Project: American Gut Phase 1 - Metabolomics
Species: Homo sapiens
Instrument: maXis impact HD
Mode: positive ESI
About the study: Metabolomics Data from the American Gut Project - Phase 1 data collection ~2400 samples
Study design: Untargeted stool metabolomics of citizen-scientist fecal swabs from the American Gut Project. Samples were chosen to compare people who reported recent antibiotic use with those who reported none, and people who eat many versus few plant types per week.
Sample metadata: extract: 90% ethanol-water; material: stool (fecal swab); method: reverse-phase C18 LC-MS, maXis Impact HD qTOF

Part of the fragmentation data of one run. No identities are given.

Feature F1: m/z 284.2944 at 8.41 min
+ <5% at m/z 97.103 / 173.158 / 176.079 / 187.055 / 188.086 / 195.126 / 227.129 / 242.233 / 242.847.
++ 5-25% at m/z 95.079 / 184.075 / 184.112 / 236.882.
+++ >25% at m/z 284.295.

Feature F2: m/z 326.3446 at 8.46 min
+ <5% at m/z 284.264.
++ 5-25% at m/z 114.091 / 241.067 / 242.869 / 282.324 / 284.293 / 285.301 / 310.308 / 324.317.
+++ >25% at m/z 326.341.

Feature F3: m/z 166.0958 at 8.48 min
++ 5-25% at m/z 120.079 / 149.077.
+++ >25% at m/z 124.085 / 125.083 / 166.095.

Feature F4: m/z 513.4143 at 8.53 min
+ <5% at m/z 81.028 / 117.088 / 169.037 / 170.032 / 176.142 / 195.807 / 203.123 / 204.155 / 221.145 / 231.164 / 233.175 / 411.296 / 466.358 / 511.255.
++ 5-25% at m/z 133.085 / 175.134 / 511.356.
+++ >25% at m/z 513.414.

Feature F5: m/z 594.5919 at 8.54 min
++ 5-25% at m/z 102.080 / 103.079 / 117.086 / 174.125 / 175.132 / 188.974 / 189.062 / 195.156 / 199.919 / 283.176 / 308.221 / 309.329 / 311.307 / 327.340 / 384.741 / 592.543 / 594.600.
+++ >25% at m/z 310.309.

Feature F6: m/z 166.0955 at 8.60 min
++ 5-25% at m/z 83.059 / 85.039 / 147.100.
+++ >25% at m/z 124.086 / 166.097.

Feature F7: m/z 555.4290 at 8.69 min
+ <5% at m/z 233.165.
++ 5-25% at m/z 85.104 / 87.044 / 89.058 / 133.103 / 177.134 / 190.897 / 261.139 / 282.276 / 283.270 / 289.158 / 420.258 / 552.038 / 552.650 / 553.335 / 553.555 / 553.816.
+++ >25% at m/z 555.424.

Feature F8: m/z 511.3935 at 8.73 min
++ 5-25% at m/z 76.101 / 133.088 / 233.020 / 267.099 / 273.184 / 273.261 / 282.274 / 283.268 / 302.106 / 385.735 / 466.397 / 488.012 / 508.327 / 508.546 / 509.343 / 509.547.
+++ >25% at m/z 256.265 / 511.401.

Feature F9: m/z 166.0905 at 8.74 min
++ 5-25% at m/z 95.083 / 110.082 / 142.963 / 148.085 / 150.057.
+++ >25% at m/z 124.087.

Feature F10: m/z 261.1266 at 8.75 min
+ <5% at m/z 164.109.
++ 5-25% at m/z 124.080 / 161.060 / 231.277.
+++ >25% at m/z 261.130.

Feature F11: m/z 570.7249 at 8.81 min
++ 5-25% at m/z 99.079 / 115.077 / 138.103 / 146.111 / 183.101 / 247.833 / 275.047 / 299.303 / 360.211 / 427.107 / 504.327.
+++ >25% at m/z 117.090 / 157.119 / 168.126 / 281.253 / 532.072 / 568.583 / 570.725.

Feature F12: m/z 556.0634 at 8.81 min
++ 5-25% at m/z 81.030 / 99.077 / 115.076 / 118.091 / 146.114 / 186.066 / 186.127 / 215.145 / 233.173 / 244.163 / 291.217 / 302.206 / 553.346 / 553.860 / 554.424 / 554.547.
+++ >25% at m/z 117.091 / 175.132.

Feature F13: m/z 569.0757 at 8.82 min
+++ >25% at m/z 130.054 / 133.085 / 177.975 / 186.125 / 212.237 / 215.149 / 233.176 / 282.270 / 283.279 / 284.298 / 310.310 / 310.338 / 386.388 / 444.830 / 512.332 / 549.540 / 566.492 / 566.566.

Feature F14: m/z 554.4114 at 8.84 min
++ 5-25% at m/z 81.027 / 99.078 / 115.073 / 133.085 / 176.139 / 190.901 / 282.280 / 284.817 / 291.220 / 295.267 / 551.533 / 551.707.
+++ >25% at m/z 117.089 / 175.131 / 186.122 / 204.150 / 215.145 / 233.172.

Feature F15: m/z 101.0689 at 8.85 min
++ 5-25% at m/z 100.042 / 100.074.
+++ >25% at m/z 101.069.

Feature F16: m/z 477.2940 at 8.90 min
++ 5-25% at m/z 121.014 / 142.127 / 162.906 / 167.071 / 207.100 / 253.041 / 267.172 / 284.812 / 368.722 / 395.695 / 419.235 / 421.224 / 431.353 / 448.398 / 474.314 / 475.312.
+++ >25% at m/z 98.983 / 365.174.

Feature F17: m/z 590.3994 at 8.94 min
++ 5-25% at m/z 88.084 / 131.078 / 175.113 / 175.130 / 236.967 / 273.171 / 302.207 / 389.243 / 400.256 / 423.083 / 423.250.
+++ >25% at m/z 103.076 / 117.090 / 310.312 / 587.401 / 587.555 / 588.381 / 590.401.

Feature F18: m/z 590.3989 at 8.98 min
++ 5-25% at m/z 81.029 / 117.087 / 124.084 / 171.103 / 186.123 / 215.155 / 237.165 / 244.163 / 249.193 / 273.183 / 291.217 / 517.872 / 550.407 / 582.740 / 588.388.
+++ >25% at m/z 310.308 / 587.557 / 590.400.

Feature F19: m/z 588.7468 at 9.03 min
++ 5-25% at m/z 175.142 / 211.085 / 245.935 / 325.214 / 342.222 / 439.292 / 460.041.
+++ >25% at m/z 117.090 / 186.125 / 283.262 / 302.720 / 313.199 / 468.809 / 471.524 / 539.384 / 585.400 / 586.057 / 586.401.

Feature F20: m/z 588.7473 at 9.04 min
++ 5-25% at m/z 204.160 / 214.767 / 267.176 / 286.854 / 527.364 / 576.372.
+++ >25% at m/z 81.032 / 117.089 / 139.070 / 186.124 / 193.775 / 215.146 / 228.815 / 245.938 / 287.948 / 310.319 / 558.024 / 586.053.

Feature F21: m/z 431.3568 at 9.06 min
+ <5% at m/z 83.085 / 119.079 / 137.030 / 236.064 / 296.093 / 413.344 / 429.311.
++ 5-25% at m/z 167.069 / 179.071 / 431.351.
+++ >25% at m/z 98.984.

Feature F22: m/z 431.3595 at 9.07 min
+ <5% at m/z 139.078 / 151.062 / 165.092 / 189.088 / 221.116 / 346.249.
++ 5-25% at m/z 116.993 / 165.056 / 167.072 / 193.089 / 429.290.
+++ >25% at m/z 98.984 / 431.356.

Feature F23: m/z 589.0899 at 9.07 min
+++ >25% at m/z 80.946 / 81.029 / 85.065 / 190.019 / 229.927 / 273.175 / 310.317 / 327.336 / 331.236 / 352.253 / 414.971 / 458.311 / 493.211 / 558.005 / 570.585 / 583.113 / 586.046 / 587.557.

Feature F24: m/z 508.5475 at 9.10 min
+ <5% at m/z 168.993 / 254.252 / 339.145 / 346.824 / 424.163 / 449.216.
++ 5-25% at m/z 87.043 / 117.089 / 184.178 / 256.263 / 285.293 / 322.329 / 360.334 / 449.390 / 464.499 / 505.338.
+++ >25% at m/z 508.546.

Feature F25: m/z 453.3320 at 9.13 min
+ <5% at m/z 121.017.
++ 5-25% at m/z 100.990 / 116.994 / 140.045 / 145.082 / 185.937 / 188.038 / 205.045 / 215.162 / 233.104 / 283.174 / 350.156 / 392.921 / 409.334 / 451.194.
+++ >25% at m/z 98.984 / 187.036 / 453.336.

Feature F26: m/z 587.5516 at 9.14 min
++ 5-25% at m/z 87.042 / 117.092 / 118.095 / 124.084 / 177.112 / 204.155 / 234.173 / 235.154 / 262.186 / 317.296 / 336.875 / 455.996 / 493.999 / 558.007 / 585.454 / 586.040.
+++ >25% at m/z 175.135 / 587.547.

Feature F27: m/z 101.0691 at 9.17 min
+ <5% at m/z 98.986.
+++ >25% at m/z 101.071.

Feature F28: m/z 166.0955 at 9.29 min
+ <5% at m/z 83.062 / 84.082 / 123.083 / 124.054 / 148.087 / 149.070 / 150.067.
++ 5-25% at m/z 107.064 / 125.072.
+++ >25% at m/z 124.085 / 166.097.

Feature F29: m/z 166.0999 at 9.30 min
+ <5% at m/z 83.063 / 107.058 / 140.080 / 148.072.
++ 5-25% at m/z 125.074 / 151.011.
+++ >25% at m/z 124.085 / 166.096.

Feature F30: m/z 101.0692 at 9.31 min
+ <5% at m/z 84.046.
++ 5-25% at m/z 84.812.
+++ >25% at m/z 101.070.

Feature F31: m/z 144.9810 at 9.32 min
+ <5% at m/z 104.046 / 123.968.
++ 5-25% at m/z 131.960 / 144.981.
+++ >25% at m/z 121.965.

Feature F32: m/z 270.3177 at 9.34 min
++ 5-25% at m/z 95.088 / 99.117 / 231.074 / 263.858.
+++ >25% at m/z 270.318.

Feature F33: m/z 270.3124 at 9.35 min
+ <5% at m/z 268.263.
++ 5-25% at m/z 83.084 / 128.061 / 153.102 / 156.092 / 169.071 / 170.087 / 179.140 / 183.170 / 186.103 / 191.106 / 204.983 / 227.258 / 228.121 / 230.137 / 242.143.
+++ >25% at m/z 270.316.

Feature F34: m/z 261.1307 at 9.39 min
++ 5-25% at m/z 189.092 / 201.103 / 219.120.
+++ >25% at m/z 261.130.

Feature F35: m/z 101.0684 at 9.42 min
+ <5% at m/z 101.106.
++ 5-25% at m/z 100.049 / 100.077.
+++ >25% at m/z 101.069.

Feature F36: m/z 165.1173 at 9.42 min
+ <5% at m/z 125.079.
++ 5-25% at m/z 82.054 / 83.059.
+++ >25% at m/z 124.086.

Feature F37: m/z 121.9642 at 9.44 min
++ 5-25% at m/z 82.065.
+++ >25% at m/z 121.966.

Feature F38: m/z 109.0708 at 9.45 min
++ 5-25% at m/z 98.948.
+++ >25% at m/z 109.074.

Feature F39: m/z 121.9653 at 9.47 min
++ 5-25% at m/z 81.044.
+++ >25% at m/z 121.966.

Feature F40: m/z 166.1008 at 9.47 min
+ <5% at m/z 107.058 / 111.030 / 124.049 / 124.112 / 126.114 / 136.096 / 137.107 / 138.043 / 149.083 / 149.103.
++ 5-25% at m/z 83.060 / 84.043 / 125.068 / 148.088.
+++ >25% at m/z 124.087.

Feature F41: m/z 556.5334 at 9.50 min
++ 5-25% at m/z 89.058 / 124.089 / 173.138 / 220.203 / 241.272 / 266.277 / 327.201 / 510.428 / 554.358 / 554.420 / 554.868.
+++ >25% at m/z 284.293 / 520.499 / 538.524 / 539.527 / 553.340 / 553.844 / 556.533.

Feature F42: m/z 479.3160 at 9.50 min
++ 5-25% at m/z 80.949 / 80.972 / 140.062 / 167.068 / 175.040 / 249.244 / 267.154 / 281.979 / 284.168 / 311.132 / 435.362 / 476.352 / 477.201 / 477.243 / 477.295 / 477.435.
+++ >25% at m/z 98.984 / 479.323.

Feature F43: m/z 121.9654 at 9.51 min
+ <5% at m/z 122.067 / 122.093.
+++ >25% at m/z 121.964.

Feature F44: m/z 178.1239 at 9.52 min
++ 5-25% at m/z 119.046 / 135.079 / 136.099 / 162.103.
+++ >25% at m/z 178.124.

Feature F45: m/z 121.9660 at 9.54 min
+ <5% at m/z 98.946.
+++ >25% at m/z 121.964.

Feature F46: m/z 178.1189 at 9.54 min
+ <5% at m/z 135.093 / 137.092 / 161.082.
++ 5-25% at m/z 91.055 / 119.051 / 139.088 / 151.097.
+++ >25% at m/z 178.122.

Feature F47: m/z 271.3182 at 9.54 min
++ 5-25% at m/z 107.055 / 144.079 / 148.086 / 230.140.
+++ >25% at m/z 215.149 / 216.148 / 228.260 / 231.128 / 242.106 / 271.319.

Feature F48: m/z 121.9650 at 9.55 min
++ 5-25% at m/z 103.957.
+++ >25% at m/z 121.964.

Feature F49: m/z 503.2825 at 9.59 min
++ 5-25% at m/z 98.984 / 147.115 / 162.900 / 168.038 / 201.107 / 241.110 / 273.919 / 278.897 / 319.024 / 374.128 / 458.268 / 463.391 / 486.911 / 500.175 / 500.324 / 501.540.
+++ >25% at m/z 501.340 / 503.283.

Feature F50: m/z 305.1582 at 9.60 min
+ <5% at m/z 85.063 / 168.980 / 212.242 / 246.999 / 261.060.
++ 5-25% at m/z 103.987 / 143.087 / 168.034 / 212.214.
+++ >25% at m/z 305.156.

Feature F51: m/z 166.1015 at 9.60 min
+ <5% at m/z 84.044.
++ 5-25% at m/z 123.995 / 125.072 / 148.086.
+++ >25% at m/z 124.085 / 166.098.

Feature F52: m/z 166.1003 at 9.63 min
+ <5% at m/z 84.054 / 125.070 / 126.063 / 149.069 / 150.068 / 152.043.
++ 5-25% at m/z 83.059 / 125.093 / 148.088.
+++ >25% at m/z 124.087 / 166.096.

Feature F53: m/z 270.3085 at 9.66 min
+++ >25% at m/z 85.097 / 111.118 / 122.071 / 184.894 / 186.094 / 211.042 / 211.100 / 233.023 / 247.969 / 253.151 / 254.252.

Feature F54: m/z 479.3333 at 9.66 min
++ 5-25% at m/z 80.948 / 89.058 / 116.992 / 140.901 / 182.856 / 256.262 / 313.138 / 342.129 / 412.988 / 436.328 / 477.322.
+++ >25% at m/z 98.983 / 121.099 / 179.077 / 203.113 / 276.044 / 311.136 / 477.350.

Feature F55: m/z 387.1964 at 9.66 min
++ 5-25% at m/z 80.946 / 81.068 / 123.040 / 151.017 / 168.068 / 187.108 / 200.117 / 213.067 / 249.161 / 331.868 / 341.190 / 345.038 / 346.141 / 385.041 / 385.255.
+++ >25% at m/z 385.292 / 387.197.

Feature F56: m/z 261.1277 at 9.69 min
++ 5-25% at m/z 163.071 / 176.119 / 178.101 / 203.971 / 220.133 / 222.979 / 259.106.
+++ >25% at m/z 261.129.

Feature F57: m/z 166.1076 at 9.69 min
+ <5% at m/z 123.080 / 147.119 / 149.092 / 150.066.
++ 5-25% at m/z 83.058 / 84.044 / 125.072 / 125.085.
+++ >25% at m/z 124.087.

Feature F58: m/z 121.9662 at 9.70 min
++ 5-25% at m/z 122.067.
+++ >25% at m/z 121.965.

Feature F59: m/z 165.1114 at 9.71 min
+ <5% at m/z 110.062 / 147.115.
++ 5-25% at m/z 83.058 / 84.032 / 108.045 / 131.064 / 135.102 / 148.089.
+++ >25% at m/z 124.087 / 165.112.

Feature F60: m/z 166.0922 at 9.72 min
+ <5% at m/z 108.059 / 149.073.
++ 5-25% at m/z 84.044 / 123.078 / 125.072 / 148.087.
+++ >25% at m/z 124.087.
